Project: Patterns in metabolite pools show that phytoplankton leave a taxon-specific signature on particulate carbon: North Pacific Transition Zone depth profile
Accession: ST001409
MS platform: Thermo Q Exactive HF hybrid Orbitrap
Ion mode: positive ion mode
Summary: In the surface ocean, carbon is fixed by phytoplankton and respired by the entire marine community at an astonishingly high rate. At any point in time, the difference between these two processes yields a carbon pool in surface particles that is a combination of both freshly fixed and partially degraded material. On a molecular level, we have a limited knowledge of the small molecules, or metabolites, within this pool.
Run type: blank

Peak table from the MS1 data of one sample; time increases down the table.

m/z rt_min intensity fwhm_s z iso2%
146.060 2.68 4.0e4 12 - -
183.113 2.68 3.7e4 28 - -
120.081 2.68 3.3e4 13 - -
261.160 2.71 3.6e4 9 - -
212.895 2.72 3.6e4 13 - -
327.337 2.72 3.6e4 8 - -
199.049 2.72 3.5e4 12 - -
275.143 2.72 3.5e4 7 - -
316.176 2.74 3.8e4 5 - -
106.053 2.75 3.6e4 20 - -
126.055 2.77 5.5e4 84 - -
196.145 2.77 4.1e4 17 - -
282.095 2.78 1.2e5 23 - -
493.183 2.80 4.4e4 22 - -
208.108 2.80 4.2e4 27 - -
117.103 2.80 3.5e4 38 - -
155.118 2.80 3.4e4 6 - -
214.107 2.81 5.1e4 18 - -
272.150 2.81 3.8e4 13 - -
259.105 2.81 3.3e4 5 - -
341.919 2.81 3.2e4 6 - -
717.128 2.81 3.1e4 7 - -
152.128 2.83 4.7e4 89 - -
297.160 2.83 4.5e4 76 - -
204.124 2.83 3.9e4 30 - -
156.102 2.84 4.0e4 31 - -
188.128 2.87 1.3e5 26 - -
233.186 2.87 6.7e4 23 - -
288.144 2.87 3.9e4 25 - -
218.129 2.87 3.1e4 16 - -
126.086 2.89 3.6e4 35 - -
114.055 2.89 3.4e4 40 - -
100.051 2.89 3.3e4 11 - -
471.201 2.90 5.0e4 33 - -
195.081 2.90 4.0e4 18 - -
170.118 2.92 1.7e5 28 - -
124.112 2.92 6.0e4 30 - -
216.085 2.92 4.4e4 6 - -
101.060 2.92 3.9e4 10 - -
166.117 2.92 3.5e4 28 - -
180.159 2.92 3.3e4 19 - -
106.066 2.93 3.3e4 7 - -
219.124 2.96 3.9e4 47 - -
421.233 2.96 3.6e4 20 - -
186.113 2.96 3.4e4 8 - -
316.176 2.96 3.4e4 10 - -
154.086 2.98 3.5e4 61 - -
97.065 2.98 3.2e4 18 - -
158.097 2.98 3.2e4 15 - -
168.096 2.99 1.5e5 20 - -
153.091 2.99 3.7e4 27 - -
152.118 3.01 4.1e4 45 - -
203.129 3.01 3.5e4 30 - -
331.202 3.01 3.4e4 17 - -
178.086 3.01 3.3e4 10 - -
283.166 3.01 3.1e4 11 - -
106.053 3.01 3.1e4 19 - -
138.066 3.02 1.4e5 302 - -
73.077 3.02 7.1e4 32 - -
137.107 3.02 5.9e4 288 - -
145.097 3.02 5.2e4 97 - -
256.166 3.02 3.8e4 27 - -
107.086 3.02 3.7e4 31 - -
177.077 3.02 3.6e4 15 - -
169.108 3.02 3.6e4 30 - -
201.113 3.02 3.5e4 5 - -
192.088 3.02 3.2e4 17 - -
261.160 3.02 3.2e4 15 - -
313.143 3.04 4.3e4 56 - -
161.096 3.04 4.1e4 35 - -
133.076 3.04 3.4e4 28 - -
192.096 3.06 6.8e4 21 - -
593.146 3.07 4.2e4 6 - -
486.845 3.07 3.8e4 44 - -
314.186 3.09 1.3e5 21 - -
359.243 3.09 6.1e4 25 - -
315.191 3.09 5.9e4 22 - -
275.143 3.09 4.4e4 8 - -
135.092 3.09 3.7e4 12 - -
187.097 3.10 3.6e4 12 - -
198.113 3.10 3.5e4 18 - -
262.144 3.10 3.2e4 9 - -
62.982 3.13 4.2e4 59 - -
117.103 3.18 3.4e4 6 - -
115.095 3.18 3.1e4 11 - -
115.039 3.19 4.6e4 6 - -
135.097 3.21 8.0e4 19 - -
356.938 3.21 4.7e4 62 - -
148.039 3.21 3.6e4 12 - -
193.144 3.22 4.3e4 47 - -
258.156 3.22 3.7e4 12 - -
222.149 3.24 4.4e4 125 - -
373.963 3.24 3.5e4 28 - -
284.295 3.24 3.3e4 6 - -
187.004 3.25 9.8e4 33 - -
318.170 3.25 5.1e4 258 - -
101.060 3.25 4.3e4 21 - -
138.091 3.25 4.1e4 78 - -
150.091 3.25 4.1e4 77 - -
314.908 3.25 3.9e4 14 - -
218.139 3.25 3.6e4 9 - -
458.883 3.27 1.2e5 28 - -
312.910 3.27 6.9e4 87 - -
368.822 3.28 1.3e5 19 - -
87.056 3.28 1.1e5 31 - -
366.823 3.28 8.4e4 16 - -
275.937 3.28 6.6e4 19 - -
155.118 3.28 4.6e4 60 - -
208.108 3.28 4.2e4 98 - -
359.966 3.28 3.7e4 8 - -
153.091 3.28 3.6e4 5 - -
128.071 3.30 9.7e4 22 - -
147.978 3.30 6.9e4 30 - -
545.818 3.30 5.9e4 14 - -
317.042 3.30 4.7e4 12 - -
144.077 3.30 3.8e4 12 - -
353.353 3.30 3.1e4 6 - -
152.057 3.31 2.2e5 16 - -
328.842 3.31 1.9e5 12 - -
456.885 3.31 1.5e5 26 - -
310.830 3.31 1.1e5 11 - -
167.007 3.31 1.1e5 32 - -
283.819 3.31 1.0e5 12 - -
417.775 3.31 8.3e4 12 - -
239.944 3.31 8.0e4 12 - -
308.832 3.31 7.9e4 14 - -
502.712 3.31 7.8e4 9 - -
533.800 3.31 6.9e4 14 - -
223.896 3.31 6.1e4 16 - -
253.941 3.31 4.5e4 11 - -
500.713 3.31 3.9e4 6 - -
506.708 3.31 3.7e4 5 - -
120.081 3.31 3.3e4 5 - -
234.912 3.33 1.5e5 13 - -
236.910 3.33 1.1e5 16 - -
196.885 3.33 8.4e4 15 - -
281.821 3.33 8.4e4 11 - -
446.865 3.33 8.4e4 19 - -
315.043 3.33 8.3e4 25 - -
547.816 3.33 6.1e4 20 - -
504.710 3.33 5.9e4 10 - -
152.949 3.33 5.8e4 20 - -
277.935 3.33 5.4e4 17 - -
285.818 3.33 5.1e4 14 - -
316.285 3.33 4.2e4 18 - -
301.176 3.33 3.4e4 5 - -
206.129 3.33 3.4e4 27 - -
215.103 3.33 3.3e4 7 - -
164.093 3.33 3.2e4 43 - -
145.979 3.34 1.8e5 30 - -
105.954 3.34 1.7e5 47 - -
132.965 3.34 9.6e4 19 - -
370.821 3.34 8.3e4 18 - -
284.149 3.34 7.5e4 21 - -
312.829 3.34 5.8e4 10 - -
237.123 3.34 4.6e4 36 - -
106.066 3.34 3.3e4 7 - -
156.991 3.36 5.6e4 23 - -
179.118 3.36 5.0e4 184 - -
189.002 3.36 4.6e4 43 - -
152.118 3.36 4.0e4 95 - -
255.939 3.36 3.9e4 12 - -
234.134 3.36 3.3e4 6 - -
130.967 3.37 2.0e5 40 - -
281.888 3.37 1.5e5 70 - -
150.078 3.37 1.1e5 16 - -
456.156 3.37 4.6e4 21 - -
288.144 3.37 4.3e4 32 - -
165.077 3.37 4.2e4 56 - -
299.160 3.37 3.9e4 7 - -
346.186 3.37 3.8e4 20 - -
220.083 3.37 3.8e4 16 - -
381.238 3.37 3.5e4 5 - -
105.074 3.37 3.2e4 9 - -
225.087 3.39 9.8e4 22 - -
531.802 3.39 5.6e4 16 - -
118.061 3.39 4.9e4 17 - -
634.270 3.39 4.4e4 5 - -
262.144 3.39 4.3e4 10 - -
115.095 3.39 4.0e4 10 - -
341.919 3.39 3.9e4 17 - -
302.139 3.39 3.6e4 9 - -
421.233 3.39 3.2e4 5 - -
174.149 3.40 4.1e4 54 - -
227.518 3.40 3.8e4 31 - -
180.045 3.40 3.8e4 23 - -
167.101 3.40 3.5e4 10 - -
578.274 3.42 3.4e4 8 - -
199.049 3.42 3.3e4 28 - -
329.134 3.43 6.4e4 19 - -
353.353 3.43 4.0e4 7 - -
275.143 3.43 4.0e4 86 - -
107.050 3.43 3.8e4 63 - -
233.150 3.43 3.8e4 26 - -
149.060 3.43 3.6e4 16 - -
177.055 3.43 3.3e4 12 - -
313.996 3.45 5.4e4 240 - -
158.081 3.45 4.5e4 67 - -
329.280 3.45 4.3e4 56 - -
244.119 3.45 3.8e4 54 - -
111.075 3.45 3.4e4 27 - -
240.124 3.47 3.4e4 12 - -
209.129 3.47 3.1e4 11 - -
198.113 3.51 3.5e4 17 - -
313.044 3.53 4.3e4 23 - -
174.103 3.53 3.7e4 49 - -
140.071 3.53 3.6e4 26 - -
234.134 3.53 3.4e4 10 - -
207.124 3.54 1.4e5 433 - -
173.100 3.54 1.1e5 12 - -
463.197 3.54 6.4e4 27 - -
249.185 3.54 4.7e4 30 - -
97.065 3.54 3.9e4 14 - -
100.051 3.54 3.6e4 9 - -
226.108 3.54 3.2e4 9 - -
488.844 3.56 5.1e4 164 - -
181.014 3.56 3.8e4 41 - -
176.093 3.56 3.1e4 18 - -
131.163 3.57 4.3e4 121 - -
178.072 3.59 1.1e5 14 - -
214.127 3.59 4.1e4 54 - -
90.056 3.59 3.1e4 10 - -
180.088 3.60 4.3e4 11 - -
63.058 3.60 3.1e4 7 - -
253.113 3.62 1.1e5 18 - -
133.076 3.62 3.6e4 39 - -
209.129 3.62 3.5e4 18 - -
188.118 3.62 3.4e4 14 - -
116.071 3.63 2.3e5 20 - -
203.139 3.63 7.3e4 20 - -
129.077 3.63 6.0e4 77 - -
105.066 3.63 5.3e4 66 - -
166.109 3.65 4.4e4 128 - -
229.155 3.65 3.6e4 24 - -
394.190 3.65 3.2e4 6 - -
216.086 3.65 3.1e4 11 - -
183.102 3.65 3.1e4 5 - -
165.139 3.65 3.1e4 11 - -
198.113 3.66 4.0e4 6 - -
244.119 3.66 3.6e4 26 - -
210.076 3.66 3.2e4 5 - -
167.118 3.68 4.9e4 303 - -
172.097 3.68 3.6e4 23 - -
223.977 3.69 1.0e5 311 - -
60.082 3.69 3.9e4 31 - -
256.166 3.69 3.7e4 16 - -
634.271 3.69 3.4e4 9 - -
125.079 3.71 1.6e5 9 - -
97.084 3.71 1.2e5 8 - -
246.037 3.71 6.8e4 17 - -
170.078 3.71 6.4e4 8 - -
189.095 3.71 5.2e4 7 - -
126.086 3.71 3.9e4 40 - -
280.170 3.71 3.8e4 19 - -
172.081 3.71 3.3e4 4 - -
156.138 3.71 3.2e4 18 - -
142.123 3.76 1.0e5 29 - -
233.186 3.76 4.3e4 8 - -
256.264 3.76 4.2e4 46 - -
107.086 3.77 3.6e4 14 - -
226.180 3.77 3.4e4 16 - -
112.095 3.80 3.5e4 19 - -
397.912 3.82 1.7e5 57 - -
164.107 3.82 3.5e4 7 - -
315.301 3.83 1.3e5 27 - -
106.066 3.83 3.5e4 31 - -
316.285 3.83 3.5e4 30 - -
382.200 3.85 3.9e4 34 - -
154.061 3.85 3.4e4 9 - -
144.077 3.85 3.4e4 24 - -
328.202 3.86 4.1e4 30 - -
180.045 3.86 3.6e4 22 - -
211.299 3.86 3.2e4 20 - -
399.912 3.88 1.7e5 30 - -
147.931 3.88 5.7e4 114 - -
190.050 3.88 4.3e4 117 - -
288.145 3.88 3.6e4 8 - -
193.144 3.88 3.4e4 9 - -
506.040 3.88 3.3e4 8 - -
388.197 3.88 3.3e4 45 - -
283.166 3.88 3.2e4 25 - -
206.067 3.89 1.5e5 19 - -
152.107 3.89 3.4e4 12 - -
108.056 3.91 3.5e4 18 - -
130.061 3.91 3.4e4 8 - -
354.051 3.91 3.2e4 5 - -
204.124 3.92 6.3e4 47 - -
158.154 3.92 5.4e4 266 - -
323.175 3.92 4.3e4 33 - -
180.121 3.92 3.8e4 12 - -
97.065 3.92 3.6e4 26 - -
189.961 3.92 3.4e4 31 - -
98.080 3.92 3.4e4 14 - -
177.077 3.92 3.3e4 35 - -
73.077 3.94 3.4e4 8 - -
218.104 3.94 3.3e4 16 - -
234.134 3.94 3.1e4 23 - -
150.078 3.95 7.1e4 20 - -
392.215 3.95 6.8e4 11 - -
244.264 3.95 4.2e4 88 - -
161.096 3.95 3.8e4 70 - -
203.129 3.95 3.8e4 8 - -
313.044 3.95 3.7e4 11 - -
249.185 3.95 3.7e4 40 - -
164.101 3.97 1.5e5 18 - -
121.043 3.97 7.2e4 15 - -
456.156 3.97 4.3e4 40 - -
176.093 3.97 3.7e4 18 - -
153.091 3.97 3.4e4 25 - -
262.144 3.97 3.1e4 6 - -
117.103 3.98 6.9e4 12 - -
106.053 3.98 3.8e4 27 - -
63.058 4.00 3.5e4 10 - -
170.118 4.01 2.3e5 31 - -
107.086 4.01 4.1e4 18 - -
188.128 4.03 1.6e5 27 - -
131.163 4.03 4.0e4 11 - -
114.055 4.03 3.6e4 47 - -
199.049 4.03 3.2e4 7 - -
138.091 4.03 3.2e4 5 - -
156.991 4.04 3.7e4 26 - -
399.125 4.04 3.3e4 13 - -
486.845 4.04 3.2e4 21 - -
233.096 4.06 5.6e4 12 - -
239.944 4.06 4.1e4 15 - -
193.144 4.06 3.2e4 5 - -
421.234 4.06 3.1e4 5 - -
93.045 4.07 5.1e4 56 - -
237.946 4.07 3.9e4 20 - -
147.055 4.07 3.5e4 7 - -
384.978 4.09 5.3e4 45 - -
366.823 4.09 4.9e4 64 - -
170.129 4.09 4.2e4 81 - -
196.885 4.09 4.1e4 37 - -
115.095 4.09 3.7e4 46 - -
634.271 4.09 3.3e4 19 - -
209.013 4.09 3.2e4 11 - -
133.105 4.11 4.5e4 172 - -
413.779 4.12 1.2e5 17 - -
194.067 4.12 1.1e5 28 - -
368.822 4.12 8.9e4 25 - -
415.777 4.12 8.1e4 13 - -
249.091 4.12 8.0e4 12 - -
328.842 4.12 6.7e4 25 - -
370.821 4.12 6.6e4 40 - -
283.819 4.12 4.6e4 8 - -
281.821 4.12 4.1e4 13 - -
105.074 4.12 4.1e4 49 - -
277.935 4.12 3.5e4 16 - -
283.165 4.12 3.2e4 11 - -
192.888 4.14 2.2e5 105 - -
444.867 4.14 2.1e5 141 - -
194.887 4.14 1.9e5 126 - -
219.899 4.14 1.7e5 55 - -
145.979 4.14 1.2e5 120 - -
147.978 4.14 6.2e4 74 - -
315.044 4.14 5.1e4 81 - -
276.108 4.14 4.1e4 27 - -
221.898 4.15 1.5e5 45 - -
356.938 4.15 5.3e4 51 - -
310.830 4.15 3.7e4 21 - -
152.949 4.15 3.2e4 16 - -
234.912 4.17 7.7e4 26 - -
411.780 4.18 7.7e4 21 - -
176.118 4.18 5.3e4 46 - -
236.910 4.20 6.7e4 49 - -
446.865 4.20 5.5e4 79 - -
323.851 4.20 5.1e4 25 - -
198.113 4.20 3.7e4 21 - -
578.274 4.20 3.7e4 6 - -
97.065 4.20 3.3e4 16 - -
164.093 4.20 3.3e4 15 - -
166.117 4.20 3.2e4 19 - -
167.007 4.23 1.1e5 243 - -
547.816 4.23 4.1e4 19 - -
533.800 4.23 3.5e4 25 - -
115.087 4.24 8.2e4 22 - -
616.223 4.24 6.0e4 23 - -
189.002 4.26 4.5e4 31 - -
199.181 4.26 4.1e4 22 - -
158.081 4.26 3.9e4 20 - -
238.914 4.27 7.2e4 26 - -
384.157 4.27 6.3e4 23 - -
95.086 4.27 4.1e4 84 - -
313.044 4.27 4.0e4 16 - -
140.071 4.27 3.6e4 25 - -
308.832 4.27 3.5e4 20 - -
261.160 4.29 4.2e4 49 - -
149.060 4.29 3.5e4 15 - -
90.056 4.29 3.4e4 13 - -
323.175 4.29 3.3e4 12 - -
227.515 4.30 3.9e4 27 - -
82.053 4.32 6.7e4 431 - -
139.988 4.32 5.1e4 90 - -
274.274 4.32 4.8e4 91 - -
223.896 4.32 3.9e4 28 - -
198.113 4.32 3.3e4 12 - -
219.134 4.32 3.2e4 12 - -
326.926 4.32 3.1e4 29 - -
275.937 4.33 4.6e4 23 - -
